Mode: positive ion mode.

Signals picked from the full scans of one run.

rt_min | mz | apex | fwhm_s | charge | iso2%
11.30 | 1033.523 | 1.0e1 | 4 | - | -
11.31 | 333.253 | 4.6e1 | 4 | - | -
11.31 | 128.955 | 3.7e1 | 53 | - | -
11.31 | 469.240 | 2.7e1 | 3 | - | -
11.32 | 353.273 | 3.6e1 | 9 | - | -
11.32 | 497.315 | 1.5e1 | 2 | - | -
11.34 | 141.001 | 2.2e1 | 7 | - | -
11.34 | 165.996 | 1.1e1 | 5 | - | -
11.35 | 470.246 | 2.2e1 | 5 | - | -
11.35 | 144.987 | 1.0e1 | 4 | - | -
11.36 | 130.012 | 1.4e1 | 11 | - | -
11.36 | 111.988 | 1.4e1 | 8 | - | -
11.36 | 259.218 | 1.3e1 | 4 | - | -
11.36 | 171.998 | 1.0e1 | 4 | - | -
11.37 | 159.966 | 1.4e1 | 4 | - | -
11.38 | 497.322 | 1.3e1 | 3 | - | -
11.38 | 100.013 | 1.1e1 | 6 | - | -
11.39 | 460.287 | 1.5e1 | 4 | - | -
11.40 | 559.182 | 1.5e1 | 10 | - | -
11.41 | 115.967 | 2.7e1 | 8 | - | -
11.42 | 333.247 | 5.0e1 | 10 | - | -
11.42 | 460.293 | 1.9e1 | 3 | - | -
11.42 | 165.992 | 1.1e1 | 4 | - | -
11.42 | 114.020 | 9.1e0 | 3 | - | -
11.42 | 111.522 | 2.6e1 | 14 | - | -
11.42 | 635.209 | 2.2e1 | 7 | - | -
11.43 | 469.244 | 5.0e1 | 5 | - | -
11.43 | 632.192 | 1.4e1 | 4 | - | -
11.44 | 186.962 | 4.3e1 | 15 | - | -
11.44 | 143.962 | 1.9e1 | 6 | - | -
11.45 | 579.283 | 5.2e1 | 4 | - | -
11.45 | 141.966 | 3.7e1 | 7 | - | -
11.45 | 497.315 | 1.8e1 | 4 | - | -
11.45 | 696.432 | 1.3e1 | 4 | - | -
11.46 | 460.283 | 2.2e1 | 3 | - | -
11.47 | 579.294 | 5.0e1 | 10 | - | -
11.48 | 488.255 | 3.5e1 | 10 | - | -
11.48 | 542.317 | 1.5e1 | 3 | - | -
11.50 | 452.245 | 2.9e1 | 12 | - | -
11.50 | 619.263 | 1.6e1 | 4 | - | -
11.50 | 259.208 | 1.6e1 | 4 | - | -
11.50 | 112.962 | 1.3e1 | 3 | - | -
11.51 | 560.380 | 1.5e1 | 3 | - | -
11.51 | 145.957 | 1.0e1 | 6 | - | -
11.52 | 184.991 | 2.6e1 | 13 | - | -
11.52 | 287.637 | 2.3e1 | 7 | - | -
11.52 | 241.890 | 1.5e1 | 6 | - | -
11.53 | 334.253 | 1.9e1 | 6 | - | -
11.54 | 311.037 | 1.3e1 | 6 | - | -
11.54 | 144.989 | 1.1e1 | 4 | - | -
11.54 | 563.220 | 1.0e1 | 5 | - | -
11.54 | 601.245 | 1.0e1 | 4 | - | -
11.55 | 560.389 | 3.5e1 | 8 | - | -
11.55 | 412.209 | 2.1e1 | 8 | - | -
11.55 | 467.129 | 1.3e1 | 3 | - | -
11.56 | 182.973 | 1.7e1 | 4 | - | -
11.56 | 262.225 | 1.6e1 | 4 | - | -
11.56 | 545.781 | 1.4e1 | 7 | - | -
11.56 | 169.981 | 1.2e1 | 2 | - | -
11.56 | 632.194 | 1.1e1 | 4 | - | -
11.56 | 540.299 | 1.0e1 | 4 | - | -
11.57 | 113.017 | 2.0e1 | 17 | - | -
11.57 | 571.245 | 1.8e1 | 5 | - | -
11.57 | 288.634 | 1.8e1 | 9 | - | -
11.57 | 515.322 | 1.4e1 | 6 | - | -
11.58 | 497.314 | 2.7e1 | 4 | - | -
11.58 | 337.282 | 1.7e1 | 15 | - | -
11.58 | 561.398 | 1.2e1 | 3 | - | -
11.59 | 469.243 | 5.2e1 | 7 | - | -
11.59 | 597.315 | 1.5e1 | 4 | - | -
11.59 | 553.280 | 1.1e1 | 8 | - | -
11.60 | 141.961 | 3.6e1 | 8 | - | -
11.60 | 559.188 | 1.1e1 | 7 | - | -
11.62 | 112.517 | 1.5e1 | 13 | - | -
11.62 | 117.964 | 1.0e1 | 5 | - | -
11.63 | 334.252 | 1.4e1 | 4 | - | -
11.64 | 100.013 | 1.2e1 | 23 | - | -
11.65 | 569.243 | 2.3e1 | 15 | - | -
11.65 | 243.214 | 1.7e1 | 8 | - | -
11.65 | 112.521 | 1.6e1 | 6 | - | -
11.65 | 286.128 | 1.3e1 | 9 | - | -
11.65 | 101.073 | 1.3e1 | 4 | - | -
11.68 | 568.246 | 3.0e1 | 6 | - | -
11.69 | 286.128 | 1.3e1 | 9 | - | -
11.69 | 140.963 | 1.2e1 | 7 | - | -
11.70 | 130.972 | 2.2e1 | 14 | - | -
11.70 | 355.281 | 1.3e1 | 11 | - | -
11.70 | 311.033 | 1.4e1 | 5 | - | -
11.70 | 637.205 | 1.3e1 | 4 | - | -
11.70 | 169.983 | 1.0e1 | 5 | - | -
11.71 | 279.241 | 2.9e1 | 5 | - | -
11.71 | 596.321 | 1.1e1 | 5 | - | -
11.72 | 279.236 | 3.3e1 | 7 | - | -
11.72 | 140.999 | 2.2e1 | 14 | - | -
11.74 | 141.965 | 4.5e1 | 6 | - | -
11.74 | 184.989 | 3.2e1 | 8 | - | -
11.74 | 165.988 | 1.6e1 | 4 | - | -
11.74 | 159.968 | 1.0e1 | 6 | - | -
11.75 | 158.004 | 2.1e1 | 6 | - | -
11.75 | 156.990 | 1.5e1 | 6 | - | -
11.76 | 523.295 | 2.3e1 | 11 | - | -
11.77 | 130.970 | 2.1e1 | 8 | - | -
11.78 | 113.969 | 3.7e1 | 11 | - | -
11.78 | 489.266 | 2.7e1 | 2 | - | -
11.78 | 471.252 | 1.7e1 | 7 | - | -
11.79 | 1102.822 | 4.7e1 | 3 | 2 | -
11.79 | 117.965 | 1.2e1 | 10 | - | -
11.79 | 1471.759 | 1.1e1 | 5 | - | -
11.80 | 143.965 | 2.7e1 | 4 | - | -
11.80 | 128.956 | 2.4e1 | 5 | - | -
11.80 | 113.015 | 1.4e1 | 4 | - | -
11.80 | 1117.799 | 1.2e1 | 6 | - | -
11.80 | 1110.551 | 1.0e1 | 7 | 2 | -
11.80 | 125.972 | 9.1e0 | 5 | - | -
11.81 | 1104.309 | 3.5e1 | 4 | - | -
11.81 | 1102.562 | 3.2e1 | 6 | 2 | -
11.81 | 1115.078 | 2.3e1 | 6 | - | -
11.81 | 454.306 | 2.3e1 | 6 | - | -
11.81 | 112.520 | 2.0e1 | 19 | - | -
11.81 | 1102.311 | 1.7e1 | 5 | - | -
11.81 | 1117.534 | 1.4e1 | 4 | - | -
11.81 | 1110.821 | 1.2e1 | 3 | - | -
11.81 | 335.270 | 3.4e1 | 4 | - | -
11.81 | 1116.549 | 2.0e1 | 3 | - | -
11.81 | 111.984 | 1.7e1 | 8 | - | -
11.81 | 1471.445 | 1.5e1 | 4 | - | -
11.81 | 1116.311 | 1.5e1 | 3 | - | -
11.81 | 1115.824 | 1.0e1 | 6 | - | -
11.82 | 1103.567 | 4.1e1 | 6 | 2 | -
11.82 | 186.967 | 3.9e1 | 3 | - | -
11.82 | 1117.296 | 2.3e1 | 2 | - | -
11.82 | 1470.421 | 1.3e1 | 7 | - | -
11.82 | 1470.085 | 1.2e1 | 5 | - | -
11.83 | 1110.569 | 1.0e1 | 4 | - | -
11.84 | 101.074 | 1.3e1 | 10 | - | -
11.85 | 128.955 | 2.7e1 | 13 | - | -
11.85 | 497.356 | 2.3e1 | 8 | - | -
11.88 | 489.267 | 4.0e1 | 15 | - | -
11.88 | 471.258 | 2.4e1 | 6 | - | -
11.88 | 169.985 | 1.3e1 | 7 | - | -
11.89 | 112.960 | 1.2e1 | 5 | - | -
11.89 | 336.274 | 1.0e1 | 5 | - | -
11.89 | 114.017 | 9.1e0 | 3 | - | -
11.90 | 186.965 | 2.9e1 | 3 | - | -
11.92 | 141.965 | 4.8e1 | 11 | - | -
11.92 | 154.990 | 2.2e1 | 5 | - | -
11.92 | 154.998 | 1.7e1 | 5 | - | -
11.93 | 111.981 | 1.3e1 | 3 | - | -
11.93 | 117.964 | 1.2e1 | 4 | - | -
11.95 | 159.969 | 1.0e1 | 7 | - | -
11.96 | 113.018 | 2.2e1 | 19 | - | -
11.97 | 141.001 | 2.6e1 | 6 | - | -
11.97 | 158.007 | 2.2e1 | 12 | - | -
11.97 | 130.972 | 2.2e1 | 8 | - | -
11.97 | 507.277 | 2.7e1 | 3 | - | -
11.97 | 573.442 | 1.2e1 | 8 | - | -
11.98 | 660.516 | 1.0e1 | 6 | - | -
11.99 | 184.992 | 3.3e1 | 18 | - | -
11.99 | 241.892 | 1.7e1 | 6 | - | -
11.99 | 144.986 | 1.4e1 | 4 | - | -
12.00 | 528.418 | 4.8e1 | 11 | - | -
12.00 | 143.967 | 2.5e1 | 4 | - | -
12.00 | 140.955 | 1.6e1 | 4 | - | -
12.01 | 366.332 | 4.3e1 | 4 | - | -
12.01 | 454.383 | 3.7e1 | 6 | - | -
12.02 | 616.471 | 1.7e1 | 7 | - | -
12.03 | 424.366 | 3.7e1 | 6 | - | -
12.03 | 533.376 | 1.4e1 | 9 | - | -
12.03 | 336.296 | 3.4e1 | 4 | - | -
12.03 | 101.071 | 1.6e1 | 4 | - | -
12.03 | 178.994 | 9.2e0 | 4 | - | -
12.04 | 410.351 | 5.1e1 | 13 | - | -
12.04 | 572.440 | 2.5e1 | 9 | - | -
12.04 | 468.396 | 2.2e1 | 9 | - | -
12.04 | 223.995 | 1.6e1 | 7 | - | -
12.04 | 158.008 | 1.5e1 | 3 | - | -
12.04 | 112.967 | 1.2e1 | 14 | - | -
12.05 | 143.963 | 3.7e1 | 4 | - | -
12.05 | 498.409 | 3.2e1 | 10 | - | -
12.05 | 677.381 | 1.3e1 | 4 | - | -
12.05 | 425.366 | 1.1e1 | 10 | - | -
12.05 | 137.970 | 1.1e1 | 4 | - | -
12.06 | 572.450 | 2.0e1 | 4 | - | -
12.07 | 467.362 | 1.9e1 | 5 | - | -
12.07 | 165.993 | 1.6e1 | 10 | - | -
12.08 | 396.338 | 4.8e1 | 8 | - | -
12.08 | 402.302 | 2.5e1 | 7 | - | -
12.08 | 140.963 | 1.8e1 | 4 | - | -
12.08 | 441.372 | 2.0e1 | 6 | - | -
12.08 | 223.992 | 1.6e1 | 4 | - | -
12.08 | 411.356 | 1.4e1 | 3 | - | -
12.09 | 186.967 | 3.8e1 | 5 | - | -
12.09 | 291.260 | 3.7e1 | 9 | - | -
12.10 | 499.402 | 1.7e1 | 5 | - | -
12.10 | 485.402 | 1.5e1 | 5 | - | -
12.10 | 529.419 | 1.2e1 | 5 | - | -
12.11 | 445.319 | 5.2e1 | 11 | - | -
12.11 | 423.337 | 2.9e1 | 13 | - | -
12.11 | 111.984 | 1.4e1 | 3 | - | -
12.12 | 424.359 | 3.3e1 | 3 | - | -
12.12 | 182.969 | 3.2e1 | 5 | - | -
12.13 | 141.966 | 4.3e1 | 3 | - | -
12.13 | 579.299 | 3.2e1 | 9 | - | -
12.13 | 441.364 | 2.0e1 | 5 | - | -
12.13 | 542.441 | 1.0e1 | 5 | - | -
12.13 | 159.974 | 1.0e1 | 4 | - | -
12.14 | 113.020 | 2.2e1 | 9 | - | -
12.14 | 112.519 | 2.0e1 | 16 | - | -
12.14 | 117.962 | 1.4e1 | 4 | - | -
12.14 | 145.954 | 1.1e1 | 4 | - | -
12.15 | 182.976 | 3.1e1 | 4 | - | -
12.15 | 130.010 | 1.2e1 | 5 | - | -
12.15 | 597.322 | 1.0e1 | 3 | - | -
12.16 | 371.277 | 2.8e1 | 4 | - | -
12.16 | 598.285 | 1.4e1 | 4 | - | -
12.16 | 114.977 | 1.0e1 | 2 | - | -
12.17 | 595.273 | 1.0e1 | 4 | - | -
12.18 | 415.306 | 3.6e1 | 13 | - | -
12.18 | 349.298 | 2.2e1 | 14 | - | -
12.18 | 100.013 | 1.5e1 | 9 | - | -
12.19 | 498.363 | 4.3e1 | 4 | - | -
12.19 | 337.286 | 1.3e1 | 10 | - | -
12.19 | 276.644 | 1.0e1 | 4 | - | -
12.19 | 140.998 | 2.4e1 | 7 | - | -
12.19 | 223.997 | 1.7e1 | 4 | - | -
12.21 | 393.328 | 1.0e1 | 4 | - | -
12.21 | 297.147 | 1.0e1 | 5 | - | -
12.22 | 597.311 | 1.9e1 | 7 | - | -
12.22 | 523.361 | 1.1e1 | 5 | - | -
12.22 | 140.957 | 1.0e1 | 6 | - | -
12.24 | 371.282 | 2.2e1 | 2 | - | -
12.24 | 522.364 | 3.5e1 | 5 | - | -
12.25 | 335.274 | 2.4e1 | 4 | - | -
12.25 | 243.896 | 1.2e1 | 5 | - | -
12.26 | 141.962 | 3.7e1 | 9 | - | -
12.27 | 113.967 | 4.5e1 | 66 | - | -
12.27 | 335.268 | 2.2e1 | 5 | - | -
12.27 | 371.287 | 1.3e1 | 3 | - | -
12.27 | 112.962 | 1.1e1 | 4 | - | -
12.28 | 140.998 | 2.3e1 | 4 | - | -
12.28 | 111.983 | 2.0e1 | 4 | - | -
12.29 | 115.968 | 3.0e1 | 42 | - | -
12.29 | 130.968 | 1.5e1 | 5 | - | -
12.30 | 117.967 | 1.2e1 | 4 | - | -
12.30 | 459.332 | 9.2e0 | 3 | - | -
12.30 | 142.999 | 1.3e1 | 4 | - | -
12.31 | 579.293 | 2.4e1 | 5 | - | -
12.31 | 165.988 | 1.6e1 | 6 | - | -
12.31 | 101.077 | 1.4e1 | 4 | - | -
12.31 | 145.961 | 1.2e1 | 4 | - | -
12.32 | 143.964 | 3.5e1 | 21 | - | -
12.32 | 141.989 | 2.4e1 | 7 | - | -
12.33 | 313.909 | 1.4e1 | 8 | - | -
12.36 | 186.971 | 4.4e1 | 11 | - | -
12.37 | 142.993 | 1.5e1 | 8 | - | -
12.38 | 184.990 | 4.4e1 | 7 | - | -
12.38 | 137.969 | 1.8e1 | 5 | - | -
12.40 | 158.007 | 2.2e1 | 4 | - | -
12.40 | 101.073 | 1.3e1 | 10 | - | -
12.41 | 154.970 | 1.3e1 | 5 | - | -
12.41 | 101.009 | 1.0e1 | 3 | - | -
12.41 | 141.001 | 2.6e1 | 19 | - | -
12.41 | 165.989 | 1.6e1 | 7 | - | -
12.42 | 112.521 | 2.5e1 | 13 | - | -
12.43 | 101.013 | 1.0e1 | 2 | - | -
12.44 | 117.967 | 1.2e1 | 4 | - | -
12.44 | 313.912 | 1.1e1 | 2 | - | -
12.45 | 115.969 | 2.9e1 | 8 | - | -
12.45 | 241.892 | 2.5e1 | 16 | - | -
12.45 | 366.379 | 1.5e1 | 4 | - | -
12.46 | 128.953 | 1.7e1 | 15 | - | -
12.46 | 415.232 | 1.2e1 | 3 | - | -
12.48 | 158.967 | 4.9e1 | 15 | 1 | -
12.48 | 480.322 | 3.9e1 | 4 | - | -
12.51 | 556.450 | 1.3e1 | 7 | - | -
12.52 | 243.893 | 2.0e1 | 3 | - | -
12.52 | 355.285 | 1.0e1 | 4 | - | -
12.54 | 149.030 | 1.6e1 | 2 | - | -
12.55 | 182.967 | 2.8e1 | 3 | - | -
12.56 | 184.993 | 4.1e1 | 7 | - | -
12.56 | 512.429 | 2.2e1 | 6 | - | -
12.56 | 517.365 | 1.1e1 | 4 | - | -
12.57 | 128.958 | 1.6e1 | 10 | - | -
12.58 | 337.282 | 1.3e1 | 5 | - | -
12.59 | 115.968 | 3.4e1 | 19 | - | -
12.59 | 149.028 | 2.7e1 | 5 | - | -
12.60 | 125.973 | 1.3e1 | 5 | - | -
12.61 | 223.993 | 1.6e1 | 6 | - | -
12.62 | 140.998 | 2.3e1 | 5 | - | -
12.62 | 112.521 | 2.2e1 | 8 | - | -
12.63 | 473.354 | 2.1e1 | 11 | - | -
12.63 | 142.994 | 1.2e1 | 11 | - | -
12.65 | 169.984 | 1.0e1 | 6 | - | -
12.66 | 165.989 | 2.1e1 | 8 | - | -
12.66 | 158.005 | 1.8e1 | 5 | - | -
12.66 | 138.978 | 1.2e1 | 8 | - | -
12.68 | 143.966 | 3.9e1 | 14 | - | -
12.69 | 158.965 | 4.5e1 | 5 | - | -
12.69 | 130.969 | 1.5e1 | 13 | - | -
12.70 | 184.990 | 5.1e1 | 10 | - | -
12.70 | 186.973 | 4.1e1 | 7 | - | -
12.70 | 165.993 | 2.0e1 | 5 | - | -
12.71 | 101.010 | 1.0e1 | 13 | - | -
12.72 | 117.965 | 1.4e1 | 8 | - | -
12.74 | 154.976 | 3.2e1 | 6 | - | -
12.74 | 145.958 | 1.9e1 | 23 | - | -
12.75 | 142.998 | 1.2e1 | 5 | - | -
12.76 | 141.001 | 2.9e1 | 5 | - | -
12.76 | 284.926 | 1.0e1 | 4 | - | -
12.78 | 114.014 | 1.0e1 | 4 | - | -
12.79 | 258.906 | 1.5e1 | 4 | - | -
12.79 | 407.345 | 1.3e1 | 4 | - | -
12.80 | 424.366 | 1.8e1 | 5 | - | -
12.80 | 313.916 | 1.0e1 | 3 | - | -
12.81 | 154.965 | 1.4e1 | 3 | - | -
12.81 | 512.418 | 1.2e1 | 4 | - | -
12.81 | 130.967 | 1.1e1 | 4 | - | -
12.81 | 125.967 | 1.0e1 | 6 | - | -
12.82 | 182.973 | 3.8e1 | 3 | - | -
12.83 | 429.322 | 2.8e1 | 5 | - | -
12.84 | 140.997 | 2.9e1 | 14 | - | -
12.84 | 100.013 | 1.6e1 | 11 | - | -
12.85 | 143.963 | 3.3e1 | 6 | - | -
12.85 | 429.329 | 2.2e1 | 4 | - | -
12.85 | 158.965 | 3.8e1 | 3 | - | -
12.85 | 243.886 | 2.0e1 | 4 | - | -
12.86 | 182.965 | 2.9e1 | 3 | - | -
12.87 | 337.281 | 2.9e1 | 4 | - | -
12.87 | 385.297 | 2.2e1 | 7 | - | -
12.87 | 363.318 | 2.1e1 | 5 | - | -
12.87 | 407.343 | 1.2e1 | 3 | - | -
12.87 | 340.366 | 1.0e1 | 4 | - | -
12.88 | 156.995 | 1.5e1 | 10 | - | -
12.90 | 141.967 | 4.2e1 | 5 | - | -
12.90 | 165.993 | 2.2e1 | 12 | - | -
12.91 | 241.891 | 2.7e1 | 8 | - | -
12.92 | 110.020 | 3.7e1 | 215 | - | -
12.92 | 186.983 | 2.9e1 | 6 | - | -
12.92 | 101.073 | 1.5e1 | 22 | - | -
12.95 | 158.967 | 3.9e1 | 11 | - | -
12.95 | 337.277 | 2.7e1 | 7 | - | -
12.95 | 408.367 | 1.2e1 | 5 | - | -
12.96 | 128.955 | 1.6e1 | 8 | - | -
12.96 | 100.016 | 1.3e1 | 7 | - | -
12.96 | 223.993 | 2.5e1 | 8 | - | -
12.96 | 117.965 | 1.4e1 | 7 | - | -
12.98 | 546.325 | 4.3e1 | 6 | - | -
12.98 | 385.303 | 2.3e1 | 7 | - | -
12.98 | 580.332 | 2.2e1 | 6 | - | -
12.99 | 712.483 | 2.8e1 | 9 | - | -
12.99 | 337.282 | 2.3e1 | 8 | - | -
13.00 | 510.355 | 2.6e1 | 5 | - | -
13.00 | 897.492 | 1.2e1 | 5 | - | -
13.01 | 588.380 | 2.8e1 | 4 | - | -
13.01 | 271.091 | 1.4e1 | 4 | - | -
13.01 | 465.222 | 5.1e1 | 7 | - | -
13.01 | 141.967 | 3.9e1 | 3 | - | -
13.01 | 466.223 | 3.1e1 | 3 | 2 | -
13.01 | 712.470 | 2.5e1 | 5 | - | -
13.01 | 335.268 | 2.3e1 | 6 | - | -
13.01 | 464.229 | 1.7e1 | 4 | - | -
13.01 | 137.968 | 1.1e1 | 3 | - | -
13.02 | 549.418 | 4.9e1 | 8 | - | -
13.02 | 659.363 | 4.6e1 | 4 | - | -
13.02 | 874.538 | 2.8e1 | 7 | - | -
13.02 | 394.350 | 1.1e1 | 4 | - | -
13.03 | 549.425 | 4.4e1 | 5 | - | -
13.03 | 890.551 | 4.1e1 | 5 | - | -
13.03 | 113.018 | 3.2e1 | 8 | - | -
13.03 | 156.998 | 1.0e1 | 3 | - | -
13.04 | 340.358 | 2.2e1 | 4 | - | -
13.04 | 896.500 | 2.1e1 | 4 | - | -
13.04 | 693.464 | 1.9e1 | 6 | - | -
13.04 | 303.689 | 1.3e1 | 6 | - | -
13.04 | 163.990 | 1.1e1 | 3 | - | -
13.05 | 241.887 | 2.5e1 | 8 | - | -
13.05 | 588.373 | 2.4e1 | 4 | - | -
13.05 | 101.509 | 1.1e1 | 5 | - | -
13.06 | 112.520 | 2.9e1 | 9 | - | -
13.06 | 113.966 | 2.8e1 | 6 | - | -
13.07 | 143.964 | 4.2e1 | 9 | - | -
13.07 | 341.267 | 1.3e1 | 10 | - | -
13.08 | 182.971 | 3.3e1 | 7 | - | -
13.08 | 364.339 | 1.1e1 | 8 | - | -
13.09 | 128.954 | 2.1e1 | 6 | - | -
13.09 | 464.223 | 1.2e1 | 5 | - | -
13.10 | 926.433 | 1.0e1 | 5 | - | -
13.11 | 890.569 | 1.7e1 | 4 | 1 | -
13.12 | 595.297 | 1.7e1 | 4 | - | -
13.12 | 142.992 | 1.4e1 | 12 | - | -
13.12 | 570.471 | 1.1e1 | 7 | - | -
13.13 | 158.964 | 3.9e1 | 6 | - | -
13.13 | 595.309 | 1.9e1 | 4 | - | -
13.14 | 531.406 | 4.7e1 | 5 | - | -
13.14 | 466.221 | 1.6e1 | 7 | - | -
13.15 | 125.969 | 1.3e1 | 5 | - | -
13.18 | 243.893 | 2.7e1 | 7 | - | -
13.18 | 223.997 | 2.4e1 | 3 | - | -
13.22 | 113.968 | 3.0e1 | 21 | - | -
13.22 | 186.983 | 2.3e1 | 4 | - | -
